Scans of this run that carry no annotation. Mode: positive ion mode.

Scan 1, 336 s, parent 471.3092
-----
[471.3086,100]
[184.0753,13]
[445.2207,9]
[265.1503,8]
[165.0898,7]
[196.0615,7]
[159.1177,6]
[161.1255,6]
[185.0827,6]
[435.2620,6]
[285.2242,6]
[135.1165,5]
[165.1297,5]
[175.1179,5]
[169.1082,5]
[285.2443,5]
[149.1005,5]
[368.9237,4]
-----

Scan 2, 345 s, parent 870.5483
-----
[285.2411,100]
[426.2617,37]
[286.2459,17]
[408.2508,13]
[365.2070,10]
[427.2673,9]
[254.2477,6]
[445.2950,6]
[216.0598,6]
[331.2272,5]
[409.2563,3]
-----

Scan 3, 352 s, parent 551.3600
-----
[180.1018,100]
[136.1118,56]
[259.1812,34]
[426.2756,11]
[181.1039,11]
[124.0751,8]
[301.1908,6]
[260.1836,6]
[137.1167,4]
[300.1791,4]
[126.0894,4]
[427.2785,3]
[305.1855,3]
-----

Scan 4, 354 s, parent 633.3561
-----
[633.3547,100]
[411.2508,11]
[164.0352,11]
[177.0922,10]
[242.1462,9]
[274.1108,9]
[153.0406,9]
[133.0990,9]
[131.0839,8]
[107.0858,8]
[504.3164,7]
[130.0849,7]
[157.1065,7]
[145.1016,7]
[144.1022,7]
[197.1316,7]
[105.0699,6]
[322.1484,5]
-----

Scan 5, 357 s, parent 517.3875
-----
[517.3817,100]
[515.3640,16]
[264.2703,12]
[487.3841,9]
[169.1236,7]
[369.1998,5]
[153.0423,5]
[222.1068,5]
[278.1756,5]
[514.3580,5]
[357.2778,4]
[107.0866,4]
[267.9914,4]
[252.2666,4]
[90.9774,4]
[125.0030,4]
[323.2009,4]
[174.0260,4]
-----

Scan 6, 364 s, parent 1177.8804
-----
[357.2787,100]
[358.2820,24]
[375.2893,16]
[785.5915,9]
[339.2684,6]
[786.5953,4]
[376.2929,4]
-----

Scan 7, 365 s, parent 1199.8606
-----
[415.2813,100]
[416.2848,26]
[807.5727,11]
[433.2918,8]
[808.5753,6]
[417.2881,3]
-----

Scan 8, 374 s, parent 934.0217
-----
[187.1076,100]
[500.2225,38]
[387.1363,30]
[209.0909,26]
[613.3063,23]
[188.1139,20]
[290.0823,17]
[176.0412,16]
[129.0984,16]
[171.1158,14]
[499.2884,13]
[316.1431,12]
[684.3328,12]
[472.2307,11]
[359.1456,10]
[84.0808,9]
[481.2841,9]
[755.4067,9]
-----

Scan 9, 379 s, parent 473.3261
-----
[299.2576,100]
[473.3232,75]
[196.0623,38]
[189.1655,32]
[300.2655,32]
[187.1442,29]
[173.1336,28]
[155.0121,23]
[191.1781,22]
[203.1775,21]
[161.1293,21]
[471.3183,20]
[145.1024,20]
[201.1613,17]
[435.1723,16]
[123.1157,16]
[133.1034,16]
[381.3149,15]
-----

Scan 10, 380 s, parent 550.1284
-----
[435.1817,100]
[228.9754,29]
[453.1919,28]
[540.0054,27]
[417.1686,22]
[436.1807,16]
[190.9631,15]
[192.9605,15]
[215.9913,14]
[435.1152,13]
[478.2251,13]
[379.1618,11]
[547.3314,11]
[203.1858,10]
[136.9311,10]
[419.1734,10]
[299.2586,10]
[494.0023,9]
-----

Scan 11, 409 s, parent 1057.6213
-----
[1057.6235,100]
[541.3179,4]
[155.0709,3]
[539.3042,3]
[622.0241,3]
[521.2573,2]
[1039.6276,2]
[518.3210,2]
[184.0606,2]
[455.3096,2]
[520.3429,2]
[655.1861,2]
[622.0676,2]
[235.1209,2]
[621.2886,2]
[548.3466,2]
[179.1391,2]
[602.0142,2]
-----

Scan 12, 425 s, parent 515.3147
-----
[459.2476,100]
[104.1067,53]
[313.2742,40]
[146.9813,23]
[478.3262,16]
[137.0473,12]
[184.0730,11]
[216.9792,11]
[86.0986,8]
[460.2578,6]
[415.2121,6]
[460.2354,6]
[314.2763,6]
[239.2380,5]
[144.0772,5]
[254.9958,5]
[105.1082,5]
[478.2575,5]
-----

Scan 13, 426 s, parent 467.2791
-----
[149.0976,100]
[189.1280,74]
[203.1429,21]
[155.0102,21]
[190.1282,17]
[175.1113,17]
[313.2744,10]
[150.1001,9]
[174.1014,8]
[204.1485,5]
[411.3561,4]
[147.1191,4]
[175.1523,4]
[161.1284,4]
[216.1463,4]
[412.3674,4]
[314.2713,3]
[133.1050,3]
-----

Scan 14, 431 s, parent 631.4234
-----
[335.1895,100]
[353.2007,52]
[336.1912,23]
[317.1825,22]
[354.2036,7]
[337.1977,6]
[358.2034,4]
[338.1943,4]
[318.1844,4]
[181.1224,4]
[319.2164,3]
[339.1767,3]
[355.2042,3]
[251.0554,3]
-----

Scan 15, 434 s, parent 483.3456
-----
[483.3453,100]
[165.0936,25]
[313.2695,17]
[155.0095,13]
[314.2791,9]
[107.0867,9]
[481.3175,7]
[247.2389,6]
[95.0875,6]
[166.0913,6]
[151.0724,6]
[434.9754,5]
[348.1692,5]
[433.9664,5]
[335.1988,5]
[123.0091,5]
[291.9942,5]
[369.1194,5]
-----

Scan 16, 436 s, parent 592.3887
-----
[217.1302,100]
[592.3882,54]
[199.1192,21]
[157.0988,12]
[218.1332,11]
[182.0941,10]
[200.1042,9]
[320.1412,6]
[261.1004,5]
[273.1447,4]
[154.0948,4]
[158.0823,4]
[303.1161,4]
[113.0748,3]
[299.1368,3]
-----

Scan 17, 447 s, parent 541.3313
-----
[485.2637,100]
[104.1070,45]
[339.2889,23]
[144.0800,22]
[146.9822,17]
[504.3427,11]
[475.2092,9]
[184.0736,8]
[486.2649,8]
[339.2238,4]
[441.2451,4]
[240.1005,4]
[216.9780,4]
[379.3103,4]
[105.1099,4]
[505.3441,3]
[504.2753,3]
-----

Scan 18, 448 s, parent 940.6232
-----
[544.3371,100]
[485.2653,74]
[522.3563,51]
[104.1078,43]
[184.0731,29]
[545.3431,23]
[523.3586,21]
[486.2675,17]
[546.3419,7]
[504.3455,6]
[339.2884,4]
[105.1071,4]
[146.9785,3]
-----

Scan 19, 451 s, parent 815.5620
-----
[419.2769,100]
[420.2802,25]
[415.2456,11]
[416.2452,6]
[552.5253,5]
[385.2353,3]
-----

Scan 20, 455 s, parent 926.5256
-----
[371.1400,100]
[484.2252,82]
[597.3027,52]
[668.3410,41]
[485.2291,35]
[456.2343,34]
[739.3805,25]
[359.2263,23]
[274.0863,20]
[372.1395,18]
[183.1508,18]
[810.4211,18]
[171.1140,17]
[313.1893,16]
[343.1437,16]
[457.2341,13]
[669.3492,13]
[203.1400,13]
-----

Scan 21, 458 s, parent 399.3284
-----
[137.0597,100]
[177.0903,57]
[115.9642,31]
[191.1048,15]
[117.9637,14]
[163.0732,14]
[116.9695,13]
[138.0637,12]
[148.9611,11]
[151.0745,10]
[133.9718,8]
[159.0771,7]
[247.9298,7]
[186.9717,6]
[205.1217,6]
[131.9777,6]
[311.9481,6]
[316.9483,6]
-----

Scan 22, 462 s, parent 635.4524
-----
[355.2173,100]
[337.2050,94]
[356.2140,26]
[339.1881,12]
[352.1853,9]
[338.2143,9]
[357.2310,8]
[319.2006,7]
[243.0880,6]
[255.0954,6]
[453.3456,5]
[151.1434,5]
[109.0646,5]
[261.0964,5]
[320.2578,5]
[335.1692,5]
[317.2158,5]
[167.0628,5]
-----

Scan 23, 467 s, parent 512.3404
-----
[184.0740,100]
[512.3425,40]
[104.1066,26]
[136.0394,17]
[494.3243,10]
[341.2873,9]
[124.9994,9]
[510.3555,8]
[490.2564,8]
[185.0803,6]
[203.0182,6]
[492.3502,6]
[187.1470,6]
[495.3278,5]
[121.1039,5]
[339.2757,5]
[340.2979,5]
[323.2737,5]
-----

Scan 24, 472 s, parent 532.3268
-----
[372.2543,100]
[354.2420,30]
[242.1174,21]
[373.2569,18]
[166.0522,8]
[260.1281,8]
[355.2495,8]
[219.2113,7]
[326.2460,7]
[243.1198,6]
[246.0740,5]
[149.1294,5]
[148.0409,5]
[95.0853,4]
[356.2427,4]
[135.1161,4]
[121.1020,4]
[242.1541,4]
-----

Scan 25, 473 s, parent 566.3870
-----
[165.0912,100]
[166.0957,12]
[427.3552,12]
[205.1251,8]
[191.1067,6]
[146.0586,5]
[428.3590,5]
[174.0544,4]
[151.0767,4]
-----

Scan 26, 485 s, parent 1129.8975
-----
[359.2945,100]
[360.2980,24]
[341.2838,13]
[323.2736,4]
[342.2883,4]
[195.1384,3]
[263.2007,3]
[361.3008,3]
[249.1858,3]
-----

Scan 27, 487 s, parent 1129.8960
-----
[359.2943,100]
[360.2975,25]
[341.2835,14]
[323.2733,5]
[342.2869,4]
[195.1378,4]
[249.1850,3]
[361.3009,3]
-----

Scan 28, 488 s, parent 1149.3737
-----
[399.2863,100]
[359.2938,76]
[755.5212,26]
[400.2889,19]
[360.2973,19]
[773.5398,14]
[756.5314,11]
[341.2843,11]
[774.5364,8]
[357.2788,7]
[177.1647,5]
[775.5575,5]
[757.5375,5]
[323.2711,4]
[149.1329,4]
[249.1870,4]
[557.4095,4]
[1113.8252,3]
-----

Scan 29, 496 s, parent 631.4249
-----
[353.2004,100]
[335.1915,18]
[354.2047,17]
[271.1221,13]
[371.2132,11]
[253.1117,8]
[269.1057,6]
[319.2276,5]
[336.1947,5]
[631.4181,3]
[355.2065,3]
[287.1197,3]
-----

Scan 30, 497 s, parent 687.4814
-----
[391.2457,100]
[319.2249,44]
[392.2520,23]
[320.2291,8]
[353.1605,5]
[331.2154,3]
-----

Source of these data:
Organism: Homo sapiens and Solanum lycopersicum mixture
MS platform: maXis
Preparation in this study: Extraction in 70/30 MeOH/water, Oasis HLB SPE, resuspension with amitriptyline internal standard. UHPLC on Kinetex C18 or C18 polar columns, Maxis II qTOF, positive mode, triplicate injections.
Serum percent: 0
Extract: 70/30 methanol/water, SPE Oasis HLB
Material: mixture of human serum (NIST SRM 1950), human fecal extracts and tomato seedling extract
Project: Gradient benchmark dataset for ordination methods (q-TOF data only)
